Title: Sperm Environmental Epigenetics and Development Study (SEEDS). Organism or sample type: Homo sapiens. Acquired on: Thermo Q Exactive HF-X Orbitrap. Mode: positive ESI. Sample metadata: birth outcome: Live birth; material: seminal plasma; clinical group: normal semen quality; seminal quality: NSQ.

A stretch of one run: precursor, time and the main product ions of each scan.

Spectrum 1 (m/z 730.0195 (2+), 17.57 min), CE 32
Product m/z	relative abundance
104.1072	0.141
184.0732	1.000
251.5728	0.042
262.2549	0.059
264.2657	0.056
431.1442	0.043
462.2720	0.049
463.1808	0.050
471.2762	0.106
500.4835	0.070
518.4920	0.084
521.2577	0.091
522.2588	0.115
523.2656	0.045
721.0078	0.048

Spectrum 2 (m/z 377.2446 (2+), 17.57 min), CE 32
Product m/z	relative abundance
184.0734	0.334
202.8736	0.242
218.8704	0.169
260.9332	0.299
262.2543	0.200
278.9440	0.454
296.9555	0.397
298.9514	0.195
302.7790	0.154
308.9716	0.151
314.9641	0.164
316.9578	0.361
328.4006	0.189
328.9080	0.171
340.4053	0.395
348.4112	0.309
349.4064	1.000
349.9036	0.230
356.4183	0.183
358.4165	0.160
368.2427	0.568
368.7395	0.724

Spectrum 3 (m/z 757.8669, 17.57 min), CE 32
Product m/z	relative abundance
86.0967	0.366
184.0735	1.000
237.0751	0.563
238.0782	0.484
264.2693	0.534
273.7916	0.296
291.8062	0.314
367.3235	0.391
396.1024	0.300
399.2180	0.947
513.4472	0.295
521.2665	0.745
522.2500	0.300
594.8687	0.449
598.8889	0.419

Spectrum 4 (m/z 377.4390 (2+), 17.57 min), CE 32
Product m/z	relative abundance
184.0743	0.381
202.8737	0.124
250.1217	0.102
254.0105	0.104
256.0052	0.204
260.9326	0.120
262.2521	0.155
278.9445	0.203
296.9542	0.301
310.9699	0.107
316.9601	0.203
321.3801	0.110
328.4008	0.108
340.4044	0.231
340.9025	0.114
348.9116	0.118
349.4067	0.748
349.9080	0.379
358.4120	0.125
368.2398	0.241
368.7412	0.424
369.2386	1.000

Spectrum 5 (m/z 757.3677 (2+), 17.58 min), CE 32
Product m/z	relative abundance
184.0736	0.323
237.0799	0.396
239.0796	0.166
264.2686	0.200
302.8017	0.274
339.1985	0.306
372.7152	0.192
399.2195	0.628
405.8706	0.151
411.2185	0.190
437.9268	0.144
439.9166	0.370
521.2615	0.362
594.8901	0.447
596.8906	0.379
598.8928	1.000
599.8771	0.219
612.8999	0.515
914.8478	0.205
915.8267	0.167
916.8351	0.298
960.0680	0.144

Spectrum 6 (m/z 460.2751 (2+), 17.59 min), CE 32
Product m/z	relative abundance
85.0284	0.165
91.0391	0.169
97.0285	0.190
127.0387	0.101
145.0497	0.062
176.9695	0.059
177.9676	0.050
236.9902	0.066
237.9889	0.088
252.2689	0.088
264.2684	1.000
265.2708	0.141
278.9982	0.074
279.9965	0.083
282.2808	0.103
322.0107	0.055
339.2051	0.097
381.0305	0.084
382.0307	0.123
399.2182	0.132
502.4971	0.057
520.5106	0.125

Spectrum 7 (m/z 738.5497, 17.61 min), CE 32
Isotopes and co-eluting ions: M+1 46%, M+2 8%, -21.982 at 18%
Product m/z	relative abundance
82.0546	0.032
82.0667	0.013
156.0772	0.006
184.0741	0.013
484.3269	0.028
558.4816	0.008
576.5054	0.006
738.5495	1.000

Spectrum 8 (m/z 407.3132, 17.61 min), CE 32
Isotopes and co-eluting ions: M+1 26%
Product m/z	relative abundance
64.9778	0.008
80.9479	0.008
82.9452	0.008
158.9654	0.006
218.7470	0.005
219.7654	0.006
302.7981	0.011
407.3135	1.000

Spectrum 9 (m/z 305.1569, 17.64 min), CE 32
Product m/z	relative abundance
51.9403	0.061
67.9350	0.105
84.9378	0.034
102.9478	0.022
201.8656	0.107
202.8733	0.273
203.8791	0.094
216.8903	0.049
217.8591	0.025
218.8678	0.313
219.8747	0.122
220.8838	0.426
221.8844	0.037
230.8665	0.031
232.8820	0.024
234.8994	0.071
236.8780	0.022
242.9047	0.061
272.9532	0.022
277.8518	0.032
290.9616	0.129
305.1577	1.000

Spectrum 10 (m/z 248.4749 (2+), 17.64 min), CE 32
Product m/z	relative abundance
64.7521	0.151
99.0443	0.303
111.8459	0.168
146.9756	0.316
147.9925	0.252
159.0650	0.831
186.0046	0.232
188.0221	0.556
188.0940	0.180
189.0076	0.313
190.0074	0.255
202.0306	0.185
217.0105	0.211
220.0364	0.162
227.4522	1.000
227.9523	0.402
233.1544	0.624
234.0276	0.394
236.4568	0.375
289.9179	0.278
302.7936	0.233

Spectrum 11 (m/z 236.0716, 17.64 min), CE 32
Product m/z	relative abundance
51.9402	0.174
75.9353	0.091
80.9478	0.101
83.9293	0.194
105.0331	0.139
106.9441	0.088
106.9643	0.114
107.9617	1.000
108.9588	0.197
119.9509	0.118
125.9719	0.358
127.9675	0.149
130.9429	0.207
144.9586	0.092
174.0063	0.606
175.9969	0.180
176.0224	0.253
189.9559	0.169
207.9684	0.180
221.9539	0.121
221.9935	0.092
236.0743	0.131

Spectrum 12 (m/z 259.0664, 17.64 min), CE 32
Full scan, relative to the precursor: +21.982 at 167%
Product m/z	relative abundance
67.9350	0.063
167.0201	0.082
183.0155	0.058
185.0293	0.295
197.0296	0.153
201.0242	0.071
201.8662	0.081
215.0401	0.984
218.8665	0.146
219.8748	0.147
220.8850	0.041
227.0501	0.090
231.0383	0.045
245.0505	1.000
245.1084	0.041

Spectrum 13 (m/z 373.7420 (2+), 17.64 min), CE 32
Product m/z	relative abundance
54.8325	0.077
57.0706	0.086
75.1949	0.083
80.9482	0.100
86.0962	0.167
90.9766	0.279
95.0860	0.092
131.0032	0.115
184.0730	1.000
189.0080	0.090
245.9045	0.080
255.2356	0.088
259.0003	0.097
283.2673	0.144
284.2662	0.602
286.1423	0.098
306.9449	0.114
324.9538	0.138
359.0247	0.089
364.2361	0.089
364.7369	0.300
365.2351	0.096

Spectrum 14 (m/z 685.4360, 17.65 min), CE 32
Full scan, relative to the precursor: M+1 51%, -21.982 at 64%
Product m/z	relative abundance
65.0819	0.009
184.0741	0.013
241.9876	0.008
255.7378	0.007
264.2655	0.011
302.7846	0.008
317.2089	0.029
553.4072	0.009
685.4338	1.000

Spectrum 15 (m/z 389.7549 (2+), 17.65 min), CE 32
Product m/z	relative abundance
57.0702	0.041
86.0966	0.131
93.0695	0.047
125.0000	0.053
184.0735	1.000
185.0747	0.042
250.2531	0.045
259.0017	0.107
286.1438	0.170
286.6449	0.059
287.1474	0.109
293.1515	0.055
363.7286	0.064
364.2378	0.246
364.7370	0.453
365.2380	0.192
373.7424	0.128
380.2435	0.044
380.7481	0.079
496.2426	0.067

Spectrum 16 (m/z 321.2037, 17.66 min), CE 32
Product m/z	relative abundance
70.9419	0.063
72.9373	0.064
80.9476	0.054
84.9379	0.101
188.8782	0.215
189.8875	0.058
200.8921	0.061
202.8882	0.061
204.8731	0.302
205.8806	0.066
206.8889	0.435
218.8891	0.087
220.8721	0.126
221.8837	0.105
222.8829	0.312
232.8679	0.060
234.8824	0.060
288.9353	0.090
289.1806	0.138
306.9411	0.479
307.9445	0.089
321.2061	1.000

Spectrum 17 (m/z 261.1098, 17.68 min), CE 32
Product m/z	relative abundance
67.9349	0.198
84.9378	0.206
102.9478	0.177
202.8713	0.313
217.0397	0.390
218.8680	0.274
219.8752	0.284
220.8785	1.000
247.0534	0.531

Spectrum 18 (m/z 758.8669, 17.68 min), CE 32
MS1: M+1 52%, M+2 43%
Product m/z	relative abundance
86.0964	0.121
184.0735	1.000
215.8440	0.054
339.2858	0.244
367.3235	0.058
405.8895	0.055
439.9128	0.093
596.9023	0.060
598.9080	0.103

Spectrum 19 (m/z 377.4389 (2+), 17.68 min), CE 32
Product m/z	relative abundance
80.9479	0.210
202.8739	0.253
260.9317	0.192
278.9424	0.256
281.3724	0.141
296.9541	0.397
298.9515	0.144
310.9706	0.166
316.9616	0.245
321.3750	0.178
328.4047	0.191
328.9052	0.174
340.4068	0.360
340.9029	0.234
346.9239	0.153
347.4119	0.165
349.4070	1.000
349.9069	0.692
356.4188	0.282
356.9173	0.266
358.4154	0.177
358.9147	0.154

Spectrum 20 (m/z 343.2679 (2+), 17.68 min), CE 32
Product m/z	relative abundance
70.3103	0.134
80.9478	0.649
104.3486	0.136
185.9542	0.139
240.2323	0.600
251.2636	0.133
267.1270	0.140
276.9473	0.285
283.2602	0.165
284.2654	1.000
294.9580	0.378
302.8008	0.198
312.9671	0.204
329.1817	0.180
345.5528	0.154

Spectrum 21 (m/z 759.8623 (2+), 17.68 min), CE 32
Product m/z	relative abundance
124.9997	0.056
184.0734	1.000
185.0768	0.043
291.8067	0.050
377.8810	0.043
405.8761	0.053
435.9236	0.071
437.9224	0.043
439.9164	0.238
440.9196	0.066
453.9258	0.066
584.9000	0.072
596.8970	0.063
598.8918	0.547
599.8948	0.191
600.8905	0.056
757.8622	0.143
759.8688	0.045
920.8331	0.064

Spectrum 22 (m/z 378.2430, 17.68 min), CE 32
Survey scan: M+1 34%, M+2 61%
Product m/z	relative abundance
80.9483	0.178
184.0719	0.185
297.9574	0.199
314.1641	0.200
321.3767	0.280
328.3926	0.211
328.8996	0.239
332.1754	0.452
340.4015	0.206
340.9007	0.336
347.9077	0.185
349.4108	0.888
349.9079	1.000
350.1613	0.259
350.4070	0.418
358.4169	0.270
369.2409	0.210

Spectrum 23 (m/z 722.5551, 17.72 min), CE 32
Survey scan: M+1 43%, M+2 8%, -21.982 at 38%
Product m/z	relative abundance
184.0739	0.007
203.0513	0.009
542.4891	0.009
560.4969	0.006
722.5546	1.000

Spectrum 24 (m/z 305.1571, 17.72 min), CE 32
Product m/z	relative abundance
51.9402	0.059
67.9351	0.121
84.9379	0.031
102.9485	0.029
184.8620	0.030
201.8658	0.135
202.8733	0.319
203.8802	0.104
216.8902	0.047
217.8597	0.024
218.8680	0.353
219.8746	0.131
220.8839	0.466
221.8847	0.041
230.8644	0.034
232.8836	0.024
234.8995	0.081
242.9048	0.063
276.8538	0.025
277.8508	0.029
290.9622	0.134
305.1579	1.000

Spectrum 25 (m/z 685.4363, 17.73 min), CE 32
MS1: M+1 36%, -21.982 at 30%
Product m/z	relative abundance
82.0646	0.032
252.2682	0.044
253.2697	0.050
264.2683	0.524
265.2715	0.627
266.2743	0.288
267.2812	0.027
283.2825	0.034
317.2063	0.039
503.5000	0.026
504.5021	0.052
506.5166	0.025
685.4302	1.000

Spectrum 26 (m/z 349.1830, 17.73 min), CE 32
Product m/z	relative abundance
80.9480	0.013
139.0152	0.023
191.1784	0.008
196.9753	0.012
200.8783	0.052
216.8741	0.034
218.8903	0.040
268.9918	0.010
272.9816	0.076
302.7834	0.018
302.9460	0.055
320.9603	0.056
349.1827	1.000

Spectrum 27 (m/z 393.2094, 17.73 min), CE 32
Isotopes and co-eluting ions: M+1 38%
Product m/z	relative abundance
80.9477	0.019
149.0594	0.017
302.7931	0.020
393.2068	1.000

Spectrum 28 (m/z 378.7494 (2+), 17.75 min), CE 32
Product m/z	relative abundance
57.0701	0.479
69.0334	0.383
71.0853	0.272
85.0286	0.761
95.0851	0.275
97.0284	1.000
99.0449	0.218
127.0391	0.355
145.0497	0.491
177.9676	0.279
234.9901	0.308
236.9898	0.377
256.2643	0.412
264.2666	0.750
340.9041	0.241
347.1692	0.231
349.9091	0.782
350.1628	0.437
350.4073	0.476
369.7459	0.233
373.2056	0.355
378.7491	0.352

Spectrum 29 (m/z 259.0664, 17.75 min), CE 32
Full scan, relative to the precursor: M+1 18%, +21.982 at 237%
Product m/z	relative abundance
67.9347	0.059
167.0186	0.099
183.0152	0.055
185.0300	0.290
197.0302	0.138
201.0239	0.077
201.8672	0.087
203.8808	0.049
213.0264	0.048
215.0402	0.983
218.8679	0.157
219.8754	0.161
227.0515	0.089
231.0362	0.048
245.0508	1.000

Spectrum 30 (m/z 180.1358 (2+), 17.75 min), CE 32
Product m/z	relative abundance
67.9349	0.076
83.9298	0.147
84.9598	0.062
91.9659	0.083
93.9462	0.081
106.9802	0.067
119.9646	0.087
120.9797	0.118
127.9562	0.466
133.9774	0.288
134.9557	0.093
134.9783	0.104
137.9722	0.081
144.9589	0.107
145.9666	1.000
149.0237	0.139
149.9718	0.078
151.9877	0.228
159.9826	0.142
163.0392	0.095
163.9770	0.420
177.9930	0.086

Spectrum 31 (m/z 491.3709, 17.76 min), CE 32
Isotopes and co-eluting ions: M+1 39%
Product m/z	relative abundance
80.9482	0.027
90.9768	0.019
252.2699	0.045
302.7785	0.021
391.3190	0.025
435.3065	0.028
491.3723	1.000

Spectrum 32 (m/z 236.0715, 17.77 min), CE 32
Product m/z	relative abundance
51.9404	0.136
80.9474	0.128
82.9450	0.096
83.9298	0.145
86.0968	0.091
89.9510	0.091
104.9483	0.092
105.0339	0.156
106.9634	0.129
107.9617	1.000
108.9589	0.218
119.9506	0.127
125.9721	0.326
127.9678	0.137
130.9439	0.146
155.9965	0.094
174.0060	0.709
175.9968	0.208
176.0223	0.360
189.9572	0.144
207.9673	0.174
221.9541	0.123

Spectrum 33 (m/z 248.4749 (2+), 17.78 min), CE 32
Product m/z	relative abundance
78.8643	0.175
96.9378	0.248
99.0442	0.261
115.0762	0.173
146.9747	0.350
147.9906	0.454
159.0664	0.842
186.0060	0.193
188.0215	0.788
189.0076	0.443
205.0028	0.193
216.0924	0.183
217.0128	0.305
220.0398	0.210
220.4449	0.363
227.4510	1.000
227.9515	0.399
233.1561	0.583
234.0314	0.492
235.0226	0.239
236.4575	0.350
289.9158	0.251

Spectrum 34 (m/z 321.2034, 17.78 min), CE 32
Product m/z	relative abundance
72.9373	0.073
80.9482	0.112
84.9377	0.096
144.9961	0.078
188.8773	0.218
200.8880	0.083
203.8728	0.085
204.8730	0.349
205.8806	0.086
206.8888	0.525
218.8891	0.125
220.8638	0.230
221.8840	0.103
222.8828	0.449
224.9037	0.076
232.8692	0.075
246.8840	0.096
288.9335	0.085
289.1837	0.088
306.9399	0.577
307.9466	0.074
321.2071	1.000

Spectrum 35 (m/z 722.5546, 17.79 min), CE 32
Product m/z	relative abundance
60.0811	0.083
80.9480	0.060
83.0870	0.032
184.0743	0.237
302.7967	0.041
369.1815	0.032
471.0850	0.032
722.5562	1.000

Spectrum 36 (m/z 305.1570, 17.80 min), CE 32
Product m/z	relative abundance
51.9404	0.079
67.9351	0.118
84.9381	0.037
102.9478	0.029
201.8657	0.142
202.8733	0.350
203.8797	0.115
216.8897	0.065
217.8579	0.037
218.8682	0.397
219.8749	0.151
220.8839	0.542
221.8853	0.049
230.8665	0.044
232.8825	0.026
234.8996	0.080
236.8783	0.025
242.9054	0.065
276.8538	0.027
277.8500	0.034
290.9626	0.151
305.1579	1.000

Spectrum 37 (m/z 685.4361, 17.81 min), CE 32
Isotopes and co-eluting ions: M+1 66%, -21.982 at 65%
Product m/z	relative abundance
79.0747	0.010
80.9476	0.017
184.0722	0.058
264.2705	0.011
268.2924	0.011
317.2059	0.034
440.3422	0.011
503.2320	0.010
670.4297	0.016
685.4317	1.000

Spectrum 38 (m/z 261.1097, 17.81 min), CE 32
Product m/z	relative abundance
67.9350	0.192
102.9476	0.170
202.8688	0.294
217.0397	0.441
218.8708	0.243
219.8757	0.227
220.8792	1.000
247.0513	0.541

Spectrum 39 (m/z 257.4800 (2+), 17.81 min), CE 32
Product m/z	relative abundance
80.9481	0.567
87.0808	0.116
95.0852	0.118
125.0269	0.417
146.9757	0.131
167.0038	0.107
180.9620	0.745
194.9772	0.371
196.9567	0.780
199.8739	0.148
200.8940	0.123
202.8835	0.516
203.8820	0.183
210.9724	1.000
214.9699	0.150
217.8821	0.401
218.8796	0.423
219.8802	0.184
224.9877	0.340
225.0711	0.157
227.4542	0.175
243.0003	0.142

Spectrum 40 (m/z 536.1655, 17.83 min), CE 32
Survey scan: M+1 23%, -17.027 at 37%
Product m/z	relative abundance
73.0469	0.144
91.0569	0.080
149.0451	0.229
167.0558	0.207
223.0646	0.061
225.0433	0.057
239.0948	0.061
250.2527	0.071
262.2532	0.908
265.0207	0.041
280.2637	0.091
281.0501	0.235
283.0289	0.071
299.0620	1.000
344.9763	0.150
359.0300	0.092
415.0337	0.156
503.1044	0.070
518.4954	0.068

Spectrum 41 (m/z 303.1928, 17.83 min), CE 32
Product m/z	relative abundance
80.9480	0.150
199.8730	0.292
200.8791	0.711
201.8882	0.150
212.8655	0.140
214.8801	0.204
216.8744	0.701
217.8801	0.132
218.8904	0.988
226.8815	0.150
230.8771	0.251
232.8943	0.311
240.9119	0.139
244.8895	0.840
256.8932	0.288
257.8396	0.177
271.0458	0.153
271.1571	0.153
274.9056	1.000
275.8564	0.334
288.9110	0.166
288.9747	0.236

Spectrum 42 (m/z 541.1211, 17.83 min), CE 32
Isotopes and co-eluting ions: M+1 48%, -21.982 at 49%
Product m/z	relative abundance
169.9379	0.014
213.9811	0.012
215.9255	0.014
231.8160	0.012
302.7934	0.017
541.1204	1.000

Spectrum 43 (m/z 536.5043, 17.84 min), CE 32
Product m/z	relative abundance
73.0468	0.138
91.0574	0.090
149.0450	0.258
167.0552	0.257
223.0658	0.052
225.0432	0.056
239.0950	0.074
250.2501	0.082
262.2530	0.670
280.2627	0.082
281.0495	0.194
283.0313	0.044
299.0617	1.000
300.0608	0.117
344.9770	0.144
359.0274	0.091
415.0386	0.176
503.1027	0.062
518.4883	0.068

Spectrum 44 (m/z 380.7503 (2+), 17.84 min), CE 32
Product m/z	relative abundance
57.0701	0.049
86.0965	0.137
95.0849	0.040
100.1123	0.158
104.1068	0.046
125.0005	0.077
184.0734	1.000
259.0016	0.148
264.2677	0.060
293.1529	0.137
293.6526	0.050
294.1580	0.085
370.7353	0.085
371.2460	0.126
371.7460	0.296
372.2445	0.103
380.7496	0.066
496.2459	0.059

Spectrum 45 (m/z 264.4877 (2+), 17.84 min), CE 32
Product m/z	relative abundance
57.9352	0.061
74.9376	0.110
96.9379	0.097
146.9745	0.194
206.8695	0.068
208.8832	0.075
209.8799	0.084
210.8816	0.104
218.4477	0.061
220.4427	0.222
220.9440	0.092
227.4514	1.000
227.9512	0.389
229.4488	0.125
234.4589	0.472
234.9604	0.183
236.4563	0.402
236.9576	0.116
241.8637	0.061
243.4643	0.167
271.9081	0.061
289.9202	0.136

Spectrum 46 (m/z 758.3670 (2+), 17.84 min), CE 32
Product m/z	relative abundance
125.0005	0.056
184.0735	1.000
185.0767	0.111
264.2657	0.058
303.8088	0.060
405.8728	0.057
435.9216	0.067
437.9159	0.044
439.9198	0.170
453.9264	0.060
499.2487	0.050
584.9049	0.073
594.8987	0.102
596.8870	0.140
598.8925	0.420
599.8921	0.095
612.9077	0.145
613.8989	0.049
666.4788	0.044
725.5490	0.052
916.8347	0.102
917.8514	0.075

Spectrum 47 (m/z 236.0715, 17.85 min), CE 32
Product m/z	relative abundance
51.9405	0.171
83.9298	0.212
89.9507	0.082
93.9461	0.074
101.9403	0.102
105.0339	0.126
106.9638	0.185
107.9615	1.000
108.9600	0.224
117.9359	0.086
118.9435	0.124
119.9514	0.084
121.9784	0.126
125.9720	0.313
127.9678	0.190
130.9437	0.178
144.9589	0.111
174.0058	0.611
176.0224	0.278
189.9568	0.137
207.9681	0.233
221.9535	0.145

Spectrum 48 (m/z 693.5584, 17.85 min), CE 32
Product m/z	relative abundance
184.0760	0.516
217.0024	0.357
250.8459	0.364
325.2144	1.000

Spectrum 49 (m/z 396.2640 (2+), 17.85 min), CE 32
Product m/z	relative abundance
86.0965	0.138
125.0000	0.051
184.0735	1.000
259.0008	0.078
264.2700	0.041
293.1518	0.239
293.6542	0.056
294.1598	0.110
300.1598	0.070
370.7442	0.162
371.2460	0.327
371.7451	0.425
380.7497	0.091
496.2462	0.053

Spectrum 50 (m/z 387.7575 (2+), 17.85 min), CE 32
Product m/z	relative abundance
57.0701	0.040
86.0965	0.116
125.0002	0.058
184.0736	1.000
259.0015	0.117
264.2680	0.072
293.1518	0.198
293.6535	0.064
294.1558	0.144
300.1592	0.070
370.7372	0.058
371.2493	0.232
371.7463	0.364
372.2459	0.151
380.7487	0.061
387.7582	0.054
496.2472	0.067

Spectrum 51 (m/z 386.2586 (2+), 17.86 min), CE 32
Product m/z	relative abundance
57.0701	0.049
67.0541	0.050
79.0539	0.052
81.0699	0.041
86.0963	0.113
93.0694	0.061
95.0855	0.055
104.1066	0.060
107.0857	0.042
184.0732	0.281
196.9309	0.050
247.1286	0.046
256.0028	0.402
264.2685	0.117
369.7483	0.118
370.2454	1.000
370.7466	0.395
379.2493	0.050
386.2553	0.123
434.1765	0.076
493.2488	0.061

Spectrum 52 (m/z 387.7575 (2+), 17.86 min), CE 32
Product m/z	relative abundance
86.0965	0.141
125.0002	0.061
184.0734	1.000
185.0770	0.048
259.0020	0.115
264.2687	0.063
293.1518	0.218
293.6546	0.069
294.1567	0.155
300.1600	0.062
370.7385	0.059
371.2489	0.239
371.7455	0.336
372.2451	0.124
380.7480	0.046
387.7563	0.048
496.2466	0.050

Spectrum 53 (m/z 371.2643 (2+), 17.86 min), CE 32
Product m/z	relative abundance
86.0966	0.155
125.0003	0.057
184.0734	1.000
185.0763	0.043
202.8728	0.089
218.8672	0.040
259.0000	0.051
264.2683	0.060
293.1519	0.178
293.6536	0.050
294.1590	0.043
300.1611	0.060
304.9414	0.136
310.9319	0.068
322.9516	0.131
362.2599	0.135
362.7586	0.041
371.2620	0.294

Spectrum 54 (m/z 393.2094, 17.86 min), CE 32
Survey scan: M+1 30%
Product m/z	relative abundance
86.0965	0.026
124.0767	0.016
180.0453	0.042
184.0733	0.042
266.9848	0.034
330.1265	0.016
360.9407	0.015
393.2088	1.000

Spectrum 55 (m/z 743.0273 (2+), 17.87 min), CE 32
Product m/z	relative abundance
104.1071	0.483
146.9819	0.384
162.9559	0.188
184.0733	0.265
206.0546	0.312
258.0063	0.157
259.0018	0.170
264.2693	0.291
463.1904	0.179
482.7748	0.180
483.2723	0.327
521.2645	1.000
522.2644	0.966
523.2654	0.216
542.4911	0.885
543.4919	0.213
666.4847	0.783
667.4867	0.215
683.4580	0.437
725.5570	0.896
726.5624	0.269
743.0242	0.380

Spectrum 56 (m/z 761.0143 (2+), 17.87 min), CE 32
Product m/z	relative abundance
146.9820	0.291
184.0735	0.716
264.2681	0.434
439.9182	0.200
471.2052	0.276
500.7386	0.217
521.2645	0.502
522.2651	0.955
523.2612	0.437
542.4921	0.868
543.4938	0.286
598.8917	0.473
599.8900	0.363
666.4838	1.000
667.4799	0.311
725.5561	0.958
726.5596	0.341
761.0062	0.346
778.4722	0.217
795.4759	0.434
796.4695	0.722
797.4677	0.203

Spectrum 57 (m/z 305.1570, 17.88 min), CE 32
Product m/z	relative abundance
51.9402	0.063
67.9350	0.123
84.9379	0.051
102.9481	0.024
184.8641	0.027
200.8576	0.024
201.8656	0.161
202.8735	0.365
203.8798	0.113
216.8893	0.067
217.8582	0.039
218.8680	0.451
219.8745	0.163
220.8839	0.578
221.8851	0.060
230.8671	0.047
232.8830	0.040
234.8991	0.099
242.9067	0.073
290.9627	0.177
291.9639	0.025
305.1577	1.000

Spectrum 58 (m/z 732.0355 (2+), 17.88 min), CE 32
Product m/z	relative abundance
104.1070	0.133
125.0001	0.063
184.0735	1.000
264.2680	0.106
280.2630	0.045
471.7837	0.089
472.2841	0.091
502.4983	0.087
520.5096	0.103
521.2650	0.230
522.2647	0.125
523.2604	0.045
732.0356	0.329

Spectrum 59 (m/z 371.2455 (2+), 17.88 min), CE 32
Product m/z	relative abundance
86.0964	0.133
125.0000	0.054
184.0734	1.000
202.8734	0.138
218.8679	0.045
220.8831	0.045
259.0005	0.064
264.2689	0.076
286.9319	0.073
292.9198	0.056
293.1519	0.201
293.6531	0.044
300.1596	0.063
304.9417	0.222
310.9296	0.081
311.2942	0.042
322.9521	0.146
324.9453	0.041
362.2584	0.121
362.7609	0.053

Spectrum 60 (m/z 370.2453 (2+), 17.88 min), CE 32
Product m/z	relative abundance
86.0963	0.164
93.0703	0.081
95.0847	0.089
109.1009	0.088
147.1170	0.086
184.0735	0.710
202.8745	0.210
220.8847	0.127
247.1273	0.071
256.0029	0.469
264.2686	0.138
292.9220	0.081
304.9415	0.336
310.9337	0.204
311.2948	0.832
322.9517	0.406
324.9486	0.093
335.3897	0.085
342.4015	0.088
349.4059	0.105
370.2460	1.000
434.1718	0.082

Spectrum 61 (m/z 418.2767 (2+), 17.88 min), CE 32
Product m/z	relative abundance
86.0966	0.172
125.0012	0.064
184.0363	0.051
184.0734	1.000
185.0768	0.045
259.0038	0.052
264.2690	0.055
293.1529	0.146
293.6557	0.052
294.1539	0.149
294.6595	0.047
300.1623	0.047
370.7434	0.178
371.2454	0.354
371.7454	0.389
372.2473	0.201
372.7447	0.043
380.2528	0.092
380.7527	0.170
496.2470	0.040

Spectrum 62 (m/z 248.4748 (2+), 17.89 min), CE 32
Product m/z	relative abundance
99.0443	0.229
107.4764	0.163
114.9501	0.163
146.9751	0.381
147.9899	0.332
159.0659	0.685
186.0069	0.270
188.0201	0.753
189.0061	0.196
216.0192	0.188
216.0937	0.218
217.0070	0.199
220.4465	0.403
220.9455	0.276
227.4518	1.000
227.9525	0.402
229.9564	0.171
233.1564	0.291
234.0282	0.349
235.0251	0.211
236.4591	0.502
289.9219	0.285

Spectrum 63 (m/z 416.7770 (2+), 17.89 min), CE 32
Product m/z	relative abundance
60.6971	0.045
60.9566	0.042
86.0962	0.114
91.0546	0.207
110.2895	0.048
122.2214	0.047
125.0005	0.081
184.0733	1.000
256.0028	0.096
264.2663	0.066
293.1503	0.165
293.2195	0.055
294.1598	0.118
300.1602	0.062
302.8013	0.114
369.7525	0.059
370.2424	0.372
370.7387	0.087
371.2450	0.284
371.7455	0.217
379.2562	0.070
387.7410	0.054
